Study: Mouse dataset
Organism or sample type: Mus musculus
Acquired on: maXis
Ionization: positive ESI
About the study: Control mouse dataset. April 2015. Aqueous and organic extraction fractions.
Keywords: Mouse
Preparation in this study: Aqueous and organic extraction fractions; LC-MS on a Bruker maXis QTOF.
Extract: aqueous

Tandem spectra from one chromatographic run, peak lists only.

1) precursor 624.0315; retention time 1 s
strong (>30%): 622.0282
medium (5-30%): 477.9871 540.0042
weak (<5%): 393.9694 455.9852 475.9925 558.0131 624.0312

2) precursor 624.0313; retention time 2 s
strong (>30%): 622.0284
medium (5-30%): 540.0039
weak (<5%): 393.9675 455.9851 475.9918 477.9866 558.0153 624.0339

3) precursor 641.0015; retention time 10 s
strong (>30%): 101.9921 112.9990 219.9713 239.0558 327.9791 360.4449 403.4381 542.0244 602.0219 603.0179

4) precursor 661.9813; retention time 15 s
strong (>30%): 165.9665 201.9340 212.8501 251.0279 381.0809
medium (5-30%): 203.9273 207.0078 222.0322 223.0232 235.0586

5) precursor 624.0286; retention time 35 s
strong (>30%): 622.0285
medium (5-30%): 477.9876 540.0040
weak (<5%): 393.9697 455.9872 475.9934 558.0145 624.0340

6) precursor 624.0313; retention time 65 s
strong (>30%): 622.0284
medium (5-30%): 540.0042
weak (<5%): 393.9696 455.9849 475.9898 477.9884 558.0168 624.0325

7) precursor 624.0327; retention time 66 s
strong (>30%): 622.0281
medium (5-30%): 477.9875 540.0052
weak (<5%): 393.9704 455.9851 475.9932 558.0151 624.0295

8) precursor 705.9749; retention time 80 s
strong (>30%): 644.0054
medium (5-30%): 159.0865 383.3554 528.8637 539.9931 582.9995 602.0143 622.0181 677.5867 705.9734

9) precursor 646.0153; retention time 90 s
strong (>30%): 644.0060
medium (5-30%): 239.1083 244.1114 325.1202 374.9541 374.9965 396.1720 403.4544 440.9279 472.0191

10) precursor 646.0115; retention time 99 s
strong (>30%): 644.0057
medium (5-30%): 130.0534 137.0889 344.0114 400.0634 456.6790 456.8065 479.8732 482.3921 548.7366

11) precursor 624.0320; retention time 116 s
strong (>30%): 622.0283
medium (5-30%): 540.0045
weak (<5%): 393.9696 415.9718 455.9853 475.9929 477.9879 558.0145 624.0295

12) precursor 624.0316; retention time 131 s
strong (>30%): 622.0283
medium (5-30%): 540.0054
weak (<5%): 393.9703 413.9763 455.9872 475.9924 477.9886 541.0043 558.0162 624.0320

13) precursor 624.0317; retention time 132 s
strong (>30%): 622.0286
medium (5-30%): 477.9871 540.0041
weak (<5%): 393.9700 415.9714 455.9859 475.9927 558.0135 624.0308

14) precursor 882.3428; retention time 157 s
strong (>30%): 476.1911 648.2429 882.3500
medium (5-30%): 199.1050 227.1016 353.1510 615.2276 622.0170 690.2744 778.3194

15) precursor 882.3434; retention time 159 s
strong (>30%): 476.1956 882.3445
medium (5-30%): 227.1019 407.1511 477.2014 633.2439 633.2739 690.2651 777.3080 864.3383

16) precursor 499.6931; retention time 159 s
strong (>30%): 129.1037 136.0748 146.0603 251.0993 255.1420
medium (5-30%): 114.0913 208.1047 359.2003 490.2470 491.2450

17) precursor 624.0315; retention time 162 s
strong (>30%): 622.0283
medium (5-30%): 477.9886 540.0035
weak (<5%): 393.9680 413.9742 455.9860 475.9927 541.0051 558.0149 624.0286

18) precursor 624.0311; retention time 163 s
strong (>30%): 622.0280
medium (5-30%): 477.9893 540.0044
weak (<5%): 393.9701 415.9700 455.9887 475.9924 558.0161 624.0325

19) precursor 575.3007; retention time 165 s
strong (>30%): 185.1630 234.1440
medium (5-30%): 147.1133 189.0852 213.1592 217.0821 286.1098 333.2167 389.1701 506.1684

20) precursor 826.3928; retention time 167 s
strong (>30%): 240.1321 330.1297 401.1612 426.2294 569.2587 640.2863
medium (5-30%): 187.1090 241.0791 311.1655 622.0328

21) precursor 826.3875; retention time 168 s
strong (>30%): 187.1068 259.0904 330.1295 401.1650 426.2315
medium (5-30%): 169.0949 240.1339 241.0829 241.1399 640.2888

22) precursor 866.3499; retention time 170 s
strong (>30%): 207.1117 227.1026 407.1575 460.2040 633.2465 866.3519
medium (5-30%): 235.1098 355.1595 761.3087 762.3115

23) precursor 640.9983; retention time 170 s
strong (>30%): 134.0441 279.1319 280.1358 344.0448 369.1592 376.0223 455.9828 479.9955 602.0281 638.3540

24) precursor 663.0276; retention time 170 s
strong (>30%): 130.0489 169.0947 240.1325 241.0824 259.0925 311.1688 330.1264 479.2567 622.0258
medium (5-30%): 199.0713

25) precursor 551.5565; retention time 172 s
strong (>30%): 102.0536 129.1010 141.1024 169.0959 240.1310 241.0808 311.1664 342.1248 413.1680
medium (5-30%): 167.0791

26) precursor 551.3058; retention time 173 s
strong (>30%): 129.0994 141.1011 169.0950 240.1338 275.2103
medium (5-30%): 195.0773 199.0676 213.0885 298.1392 360.1342

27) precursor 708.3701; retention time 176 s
strong (>30%): 169.0973 186.1283 241.0766 284.1241 298.1389 342.1309 343.1324 360.1351 413.1668 541.2602

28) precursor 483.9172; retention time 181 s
strong (>30%): 129.1011 130.0850 147.1131 186.1227 187.1060 234.1415 272.0855 290.0949 333.2128 414.2350

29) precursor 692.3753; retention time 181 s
strong (>30%): 141.0994 169.0969 240.1342 241.0797 342.1284 413.1698
medium (5-30%): 213.0848 311.1674 408.2242 414.1737

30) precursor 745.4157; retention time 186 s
strong (>30%): 745.4209
medium (5-30%): 173.1270 201.1223 240.1299 243.1352 248.1213 253.1635 371.2330 413.1583 670.2919

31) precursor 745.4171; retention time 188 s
strong (>30%): 745.4136
medium (5-30%): 244.1261 286.1840 439.2686 445.2262 623.0352 644.0185 662.2471 716.6681 743.3559

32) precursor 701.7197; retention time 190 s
strong (>30%): 141.1022 169.0970 213.0850 240.1330 241.0808 342.1280 360.1398 413.1660
medium (5-30%): 259.0931 408.2254

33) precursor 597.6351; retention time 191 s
strong (>30%): 102.0526 104.0526 129.1015 174.0589 303.1013 319.1705 366.2078 533.7623 573.7897 583.3036

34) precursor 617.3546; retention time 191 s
strong (>30%): 617.3571
medium (5-30%): 175.1195 253.1633 393.9706 399.2365 475.9937 477.9886 540.0029 555.3617 558.0148

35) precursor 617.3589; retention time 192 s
strong (>30%): 399.2269 540.0015 617.3577
medium (5-30%): 253.1662 371.2312 393.9714 475.9862 477.9863 558.0101 599.3390

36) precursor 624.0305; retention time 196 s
strong (>30%): 622.0283
medium (5-30%): 540.0050
weak (<5%): 393.9698 455.9866 475.9922 477.9866 541.0079 558.0157 624.0309

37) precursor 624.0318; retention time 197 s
strong (>30%): 622.0280
medium (5-30%): 477.9877 540.0038
weak (<5%): 331.9516 393.9689 415.9711 455.9867 475.9917 558.0120 624.0306

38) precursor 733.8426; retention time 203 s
strong (>30%): 227.0659 245.0766 316.1110 387.1494 622.0241
medium (5-30%): 147.1087 288.1201 317.1122 486.2183 644.0099

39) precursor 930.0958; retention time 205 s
strong (>30%): 205.1163 213.0856 326.1704
medium (5-30%): 102.0572 118.0863 129.1021 187.1054 304.1864 825.4024 930.1051

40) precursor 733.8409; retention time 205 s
strong (>30%): 227.0636 245.0751 316.1151 387.1458 622.0291 644.0042
medium (5-30%): 112.0365 171.0766 244.0827 690.8205

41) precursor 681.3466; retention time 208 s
strong (>30%): 622.0266
medium (5-30%): 169.1334 213.0822 241.0835 268.1620 271.1441 342.1280 360.1404 457.2737 623.0236

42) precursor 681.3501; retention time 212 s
strong (>30%): 622.0261
medium (5-30%): 129.1013 226.1164 288.2212 313.1658 342.1311 501.2734 584.2757 587.7812 621.7144

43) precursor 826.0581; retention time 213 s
strong (>30%): 205.1164 258.1059 294.1858 298.1466 334.1598 551.2715 755.3882 796.3830
medium (5-30%): 115.0896 199.0702

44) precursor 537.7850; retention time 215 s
strong (>30%): 110.0730 129.1018 173.1273 201.1183 358.1592
medium (5-30%): 104.0526 147.1159 234.1474 254.1197 457.2312

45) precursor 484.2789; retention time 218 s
strong (>30%): 129.1002 141.1027 142.0616 184.0708 195.0396 200.1416 212.0664 226.1505 229.0917 428.2820

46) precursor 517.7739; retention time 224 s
strong (>30%): 127.0855 129.0989 155.0809 186.1224 215.1367 226.1538
medium (5-30%): 120.0779 201.1222 254.1496 477.2747

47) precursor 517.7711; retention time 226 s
strong (>30%): 115.0890 120.0774 127.0870 129.1033 155.0811 169.1318 226.1544
medium (5-30%): 217.0806 254.1475 354.1767

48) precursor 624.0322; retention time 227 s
strong (>30%): 622.0286
medium (5-30%): 477.9881 540.0052 558.0151
weak (<5%): 393.9701 415.9729 455.9837 475.9913 624.0308

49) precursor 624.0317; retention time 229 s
strong (>30%): 622.0280
medium (5-30%): 477.9888 540.0046
weak (<5%): 393.9686 413.9752 455.9869 475.9908 558.0139 624.0336

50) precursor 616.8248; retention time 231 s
strong (>30%): 120.0810 129.1013 136.0737 201.0843 215.1386 216.1370 217.0826 226.1125 346.1204 558.0246

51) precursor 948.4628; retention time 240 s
strong (>30%): 227.0669 245.0742 288.1134 316.1138 317.1162 387.1476
medium (5-30%): 258.1053 286.1049 301.1476 572.2380

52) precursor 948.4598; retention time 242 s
strong (>30%): 227.0641 316.1112 387.1486
medium (5-30%): 189.0870 245.0793 288.1187 317.1129 486.2189 502.1761 948.4720

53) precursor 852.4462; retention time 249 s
strong (>30%): 279.1306
medium (5-30%): 110.0702 129.1078 159.1087 182.0813 187.1040 229.1229 280.1340 390.1687 709.3509

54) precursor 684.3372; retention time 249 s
strong (>30%): 622.0226
medium (5-30%): 129.1005 197.1338 226.1160 286.1722 291.1336 296.1340 442.2331 539.9799 623.0352

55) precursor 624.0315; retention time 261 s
strong (>30%): 622.0286
medium (5-30%): 477.9872 540.0049
weak (<5%): 393.9701 415.9703 455.9859 475.9915 541.0081 558.0146 624.0320

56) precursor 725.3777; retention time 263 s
strong (>30%): 129.1027 155.1220 167.1165 175.1184 183.1485 200.1387 211.1426 325.1844 579.6216 722.8696

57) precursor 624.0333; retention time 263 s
strong (>30%): 622.0281
medium (5-30%): 540.0046
weak (<5%): 393.9698 455.9841 475.9931 477.9883 558.0153 624.0278

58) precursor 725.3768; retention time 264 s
strong (>30%): 126.0538 175.1187 183.1494 195.1121 200.1372 211.1435 213.0896 228.1374 546.9495 579.6245

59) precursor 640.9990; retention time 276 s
strong (>30%): 110.0688 143.1121 207.0633 227.1006 240.1342 242.0904 441.2039 561.9983 602.0216 617.9636

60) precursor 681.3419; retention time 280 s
strong (>30%): 622.0300
medium (5-30%): 101.0678 120.0769 155.1174 171.1103 197.1273 201.1205 226.1153 534.5925 623.0316

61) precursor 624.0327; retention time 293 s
strong (>30%): 622.0282
medium (5-30%): 540.0051
weak (<5%): 393.9699 455.9860 475.9920 477.9875 558.0149 624.0316

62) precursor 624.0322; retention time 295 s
strong (>30%): 622.0285
medium (5-30%): 477.9897 540.0053
weak (<5%): 393.9694 455.9864 475.9935 541.0070 558.0161 624.0330

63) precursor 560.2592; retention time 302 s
strong (>30%): 560.2604
medium (5-30%): 110.0690 506.2269 516.1719 524.2468 536.2219 544.2353 554.2551 554.2944 558.2387

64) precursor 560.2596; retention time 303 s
strong (>30%): 560.2601
medium (5-30%): 522.2317 524.2390 525.2476 535.2111 536.2414 542.2424 554.2545 557.2350 558.2448

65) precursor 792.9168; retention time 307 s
strong (>30%): 126.0200 337.2517 355.2625 462.2655 480.2744 481.2807 500.2118 518.2214 520.2670 538.2823

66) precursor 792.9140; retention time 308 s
strong (>30%): 126.0219 337.2477 355.2616 462.2648 480.2742 481.2765 500.2146 518.2215 536.2280 538.2744

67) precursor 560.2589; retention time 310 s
strong (>30%): 560.2604
medium (5-30%): 319.2332 506.2308 522.2289 524.2449 525.2409 536.2891 540.2305 554.2372 558.2466

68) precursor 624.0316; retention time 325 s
strong (>30%): 622.0286
medium (5-30%): 477.9877 540.0040
weak (<5%): 393.9685 413.9758 455.9860 475.9915 541.0042 558.0145 624.0327

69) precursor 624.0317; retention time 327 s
strong (>30%): 622.0288
medium (5-30%): 477.9891 540.0049
weak (<5%): 393.9693 413.9762 455.9846 475.9922 558.0137 624.0330

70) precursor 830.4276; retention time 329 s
strong (>30%): 173.1283 201.1213 400.2186
medium (5-30%): 174.1315 205.1122 229.1187 300.1867 358.1557 429.2471 499.2841

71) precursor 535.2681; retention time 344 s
strong (>30%): 148.0030 337.2500 395.2525 413.2621 462.2657 484.2458 502.2563 520.2644
medium (5-30%): 463.2715 500.2124

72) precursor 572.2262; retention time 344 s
strong (>30%): 516.1833 517.1901 534.1947 552.2076 554.2434 570.2134
medium (5-30%): 500.1401 518.1836 538.1929 555.2431

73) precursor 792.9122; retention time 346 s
strong (>30%): 337.2507 462.2626 500.2121 538.2762
medium (5-30%): 463.2732 480.2765 481.2840 520.2587 554.2463 560.2592

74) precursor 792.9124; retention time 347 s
strong (>30%): 337.2496 462.2670 463.2680 500.2065 538.2717 554.2460
medium (5-30%): 136.0774 208.0579 319.2416 480.2728

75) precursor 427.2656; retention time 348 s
strong (>30%): 427.2635
medium (5-30%): 135.1178 151.0744 182.0432 269.1240 322.7492 335.1805 365.0357 392.1985 414.1381

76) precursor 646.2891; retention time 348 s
strong (>30%): 554.2442 555.2521
medium (5-30%): 536.2426 556.2458 572.2591 644.0006
weak (<5%): 373.6953 547.2651 557.2217 573.2598

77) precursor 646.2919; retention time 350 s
strong (>30%): 554.2427
medium (5-30%): 536.2170 555.2486 556.2437 558.2441 572.2495 573.2544 574.2608 644.0165
weak (<5%): 140.0855

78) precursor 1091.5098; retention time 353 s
strong (>30%): 554.2410 560.2599 1088.4899 1091.5161
medium (5-30%): 120.0799 354.1780 462.2809 538.2834 538.3302 561.2625

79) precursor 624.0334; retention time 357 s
strong (>30%): 622.0283
medium (5-30%): 477.9882 540.0051 558.0149
weak (<5%): 393.9703 415.9713 455.9875 475.9926

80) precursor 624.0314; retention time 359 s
strong (>30%): 622.0290
medium (5-30%): 540.0049
weak (<5%): 393.9680 455.9861 475.9923 477.9882 541.0046 558.0176 624.0337

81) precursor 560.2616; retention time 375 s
strong (>30%): 558.2390 560.2610
medium (5-30%): 411.3361 435.0970 464.7061 504.2090 504.2901 509.2441 524.2409 526.2498

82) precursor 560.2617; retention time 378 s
strong (>30%): 560.2635
medium (5-30%): 129.1043 337.2544 506.2268 508.2365 522.2675 524.2438 526.2509 539.2578 558.2541

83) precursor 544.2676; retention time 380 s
strong (>30%): 544.2642
medium (5-30%): 145.0976 421.0804 443.3093 506.2314 507.2253 508.2291 520.2663 526.2551 538.2386

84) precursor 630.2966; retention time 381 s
strong (>30%): 538.2501 556.2634
medium (5-30%): 149.0898 431.2811 520.2362 536.2370 537.2447 539.2543 548.2503 558.2773

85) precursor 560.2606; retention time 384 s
strong (>30%): 560.2630
medium (5-30%): 169.0867 319.2334 337.2484 420.1254 504.2087 506.2227 507.2352 524.2340 541.2127

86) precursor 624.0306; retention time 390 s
strong (>30%): 622.0283
medium (5-30%): 540.0042
weak (<5%): 393.9688 413.9760 455.9861 475.9923 477.9877 558.0157 624.0322

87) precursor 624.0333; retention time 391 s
strong (>30%): 622.0288
medium (5-30%): 477.9890 540.0053
weak (<5%): 393.9683 413.9769 415.9737 455.9868 475.9910 558.0150 624.0322

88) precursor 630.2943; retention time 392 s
strong (>30%): 538.2518 539.2532 556.2562
medium (5-30%): 191.1762 520.2397 540.2435 544.2659 545.2757 557.2690 611.9526

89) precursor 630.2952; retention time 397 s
strong (>30%): 538.2499 539.2500
medium (5-30%): 294.9741 409.7834 527.9767 531.5497 540.2493 556.2557 557.2568 575.5659

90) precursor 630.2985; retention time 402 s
strong (>30%): 538.2473 539.2525
medium (5-30%): 120.0777 226.1482 298.0516 475.1595 503.1247 556.2523 558.2659 594.7503

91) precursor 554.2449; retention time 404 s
strong (>30%): 554.2443
medium (5-30%): 147.1256 339.0832 391.6575 433.1481 500.2086 518.2187 536.2490 537.2285 538.2432

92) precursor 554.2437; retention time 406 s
strong (>30%): 554.2459
medium (5-30%): 267.1849 423.6655 500.2191 518.2072 518.2368 536.2344 536.2864 537.2257 538.2069

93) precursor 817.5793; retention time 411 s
strong (>30%): 355.2618 373.2706
medium (5-30%): 120.0823 129.1018 136.0720 227.1418 260.1034 356.2655 374.2728 509.2276

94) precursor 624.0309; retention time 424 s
strong (>30%): 622.0286
medium (5-30%): 477.9893 540.0045 558.0139
weak (<5%): 393.9705 413.9752 455.9872 475.9930 541.0089 624.0313

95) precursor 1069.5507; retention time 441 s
strong (>30%): 405.3539 423.3560 424.3592
medium (5-30%): 141.0187 145.0484 159.0300 425.3676 581.3699 599.3873 622.0314

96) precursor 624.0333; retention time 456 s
strong (>30%): 622.0283
medium (5-30%): 477.9882 540.0053
weak (<5%): 393.9719 455.9897 475.9931 541.0083 558.0156 624.0319

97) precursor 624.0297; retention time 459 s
strong (>30%): 622.0286
medium (5-30%): 477.9885 540.0043
weak (<5%): 393.9690 415.9720 455.9842 475.9932 541.0054 558.0162 624.0333

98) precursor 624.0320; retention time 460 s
strong (>30%): 622.0291
medium (5-30%): 477.9902 540.0044 558.0151
weak (<5%): 393.9698 413.9759 415.9720 455.9856 475.9937 624.0285

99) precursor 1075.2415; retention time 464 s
strong (>30%): 212.0995 257.1243 275.1338 359.1551 374.1644 376.1778 487.2469 504.2374 715.3682 761.3762

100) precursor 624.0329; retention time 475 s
strong (>30%): 622.0283
medium (5-30%): 477.9874 540.0037
weak (<5%): 393.9705 413.9772 455.9857 475.9905 541.0050 558.0165 624.0307
